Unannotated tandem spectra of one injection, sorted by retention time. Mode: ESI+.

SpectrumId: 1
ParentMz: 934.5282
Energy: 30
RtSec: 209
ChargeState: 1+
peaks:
184.0732 100%
END

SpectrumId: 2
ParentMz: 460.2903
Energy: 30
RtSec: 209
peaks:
64.8833 41%
88.1119 100%
102.1279 46%
119.0859 99%
349.9179 36%
365.7607 42%
END

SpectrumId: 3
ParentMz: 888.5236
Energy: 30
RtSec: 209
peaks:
184.0732 100%
185.0762 4%
END

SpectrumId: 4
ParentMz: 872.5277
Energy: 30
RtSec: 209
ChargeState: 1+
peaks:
184.0731 100%
185.0768 3%
872.5245 13%
END

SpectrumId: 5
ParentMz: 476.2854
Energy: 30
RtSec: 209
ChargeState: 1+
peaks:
59.0604 100%
60.0805 49%
99.0440 52%
113.0595 42%
137.1501 31%
188.2430 31%
275.9102 35%
304.2981 30%
END

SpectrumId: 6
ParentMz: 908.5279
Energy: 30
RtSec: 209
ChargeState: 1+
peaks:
184.0732 100%
185.0769 5%
725.4550 10%
END

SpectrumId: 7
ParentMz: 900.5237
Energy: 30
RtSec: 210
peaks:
125.0001 3%
184.0731 100%
END

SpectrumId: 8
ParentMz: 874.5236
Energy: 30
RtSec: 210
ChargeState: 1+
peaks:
184.0731 100%
185.0764 4%
874.5264 4%
END

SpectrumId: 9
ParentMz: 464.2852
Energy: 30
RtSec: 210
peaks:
56.9372 21%
97.0639 31%
116.8397 28%
171.1385 100%
END

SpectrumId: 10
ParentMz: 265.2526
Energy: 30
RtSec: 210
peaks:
60.9836 39%
121.1013 50%
135.1170 55%
265.2539 100%
END

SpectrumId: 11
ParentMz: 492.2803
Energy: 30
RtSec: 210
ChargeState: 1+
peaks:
61.0505 32%
97.0645 82%
218.1240 31%
223.0722 32%
250.7369 33%
307.1085 37%
363.1725 100%
447.2647 36%
469.0748 34%
END

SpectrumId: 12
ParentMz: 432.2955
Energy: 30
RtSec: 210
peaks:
88.1118 100%
97.9381 29%
119.0856 56%
184.0739 29%
189.1328 28%
END

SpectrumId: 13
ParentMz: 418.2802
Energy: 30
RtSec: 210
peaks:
88.1122 91%
99.0443 59%
109.1008 52%
184.0720 57%
247.1034 58%
266.2571 78%
294.7531 50%
340.2933 100%
END

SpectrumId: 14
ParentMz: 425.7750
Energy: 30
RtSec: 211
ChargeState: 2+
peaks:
96.6294 8%
98.1297 8%
109.1007 9%
113.0600 9%
122.1503 7%
123.0429 8%
123.1170 27%
166.3331 8%
202.1076 17%
284.1854 8%
284.6846 33%
384.7363 28%
385.2388 19%
425.7754 100%
END

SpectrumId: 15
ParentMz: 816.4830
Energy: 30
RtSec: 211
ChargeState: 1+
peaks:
86.0965 4%
184.0732 100%
185.0767 3%
END

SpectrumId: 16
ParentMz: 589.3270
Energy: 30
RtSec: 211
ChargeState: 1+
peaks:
123.1171 55%
158.1669 44%
184.0747 100%
202.1072 55%
228.1187 38%
368.1967 48%
END

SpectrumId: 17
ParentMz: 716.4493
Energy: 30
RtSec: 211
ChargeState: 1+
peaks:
184.0731 100%
716.4512 4%
END

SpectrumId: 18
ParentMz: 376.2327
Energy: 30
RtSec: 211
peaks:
88.1120 77%
99.0440 83%
113.0596 100%
184.0748 52%
317.3532 52%
END

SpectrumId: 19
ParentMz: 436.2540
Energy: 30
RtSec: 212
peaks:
69.0705 89%
99.0438 100%
123.0806 98%
123.1157 76%
184.0737 97%
END

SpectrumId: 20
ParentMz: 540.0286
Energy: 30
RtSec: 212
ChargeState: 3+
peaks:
177.1119 10%
202.1073 27%
234.1776 12%
284.1870 27%
327.2013 30%
334.7276 70%
335.2302 18%
375.7677 25%
385.2699 13%
476.3153 23%
476.8170 16%
485.2856 21%
540.0287 100%
567.3638 12%
585.3711 31%
617.9106 10%
717.9607 39%
718.4601 47%
718.9573 14%
868.5549 25%
869.5512 10%
1252.7797 12%
END

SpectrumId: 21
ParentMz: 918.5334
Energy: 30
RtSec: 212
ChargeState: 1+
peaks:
184.0731 100%
185.0768 3%
END

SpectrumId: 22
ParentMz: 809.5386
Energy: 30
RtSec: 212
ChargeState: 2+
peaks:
166.1592 7%
184.0730 39%
184.1699 5%
202.1075 12%
284.1851 5%
385.2699 13%
467.3470 6%
485.2867 5%
517.3572 6%
517.8592 5%
617.9072 12%
618.4082 5%
658.9475 12%
659.4497 6%
668.4467 5%
768.4643 4%
809.5399 100%
868.5468 5%
1151.7325 12%
1152.7428 6%
1434.9099 20%
1435.9109 13%
END

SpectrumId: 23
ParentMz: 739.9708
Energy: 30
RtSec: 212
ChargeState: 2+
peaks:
184.0731 100%
184.1690 7%
231.3991 5%
246.1356 9%
285.1812 7%
326.2210 5%
476.3218 8%
681.3707 8%
739.9710 20%
919.6430 6%
1040.4091 6%
END

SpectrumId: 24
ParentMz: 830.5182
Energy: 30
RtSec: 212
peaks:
184.0731 100%
830.5191 3%
END

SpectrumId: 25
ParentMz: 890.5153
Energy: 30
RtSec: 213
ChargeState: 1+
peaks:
184.0732 100%
185.0760 3%
707.4468 3%
END

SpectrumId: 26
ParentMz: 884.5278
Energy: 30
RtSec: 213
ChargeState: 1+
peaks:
184.0731 100%
END

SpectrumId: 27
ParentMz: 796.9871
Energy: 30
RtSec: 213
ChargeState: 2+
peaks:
166.1594 16%
184.0730 100%
184.1693 37%
202.1069 19%
216.1228 57%
285.1820 18%
360.1659 17%
385.2700 13%
548.3403 10%
589.3823 9%
605.3542 8%
618.4090 9%
646.3930 14%
646.8964 9%
689.9314 21%
690.4289 12%
746.9407 10%
796.9860 99%
1126.6432 8%
1295.7837 14%
1296.7897 8%
1409.8180 11%
END

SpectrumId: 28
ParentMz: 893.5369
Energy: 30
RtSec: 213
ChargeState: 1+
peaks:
184.0731 100%
185.0765 5%
711.4489 3%
806.4624 3%
END

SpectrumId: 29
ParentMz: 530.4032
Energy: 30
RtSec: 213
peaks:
119.0853 100%
133.0645 13%
184.0726 3%
END

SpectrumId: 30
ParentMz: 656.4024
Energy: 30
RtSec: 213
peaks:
84.0811 22%
123.1170 50%
138.9297 15%
150.8390 15%
184.0740 50%
202.1069 25%
216.1234 51%
246.1330 27%
247.1369 19%
285.1839 39%
300.7693 18%
473.3279 25%
515.3809 19%
527.1844 22%
582.2487 28%
583.2513 100%
639.3163 60%
656.3931 18%
END

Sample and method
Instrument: Thermo Orbitrap ID-X Tribrid
Sample: method: positive mode lipidomics, C18; run type: pooled QC; material: Worms; chromatography: Reversed phase; Thermo Accucore Vanquish C18+ UHPLC (100 x 2.1mm, 1.5um)
Dataset: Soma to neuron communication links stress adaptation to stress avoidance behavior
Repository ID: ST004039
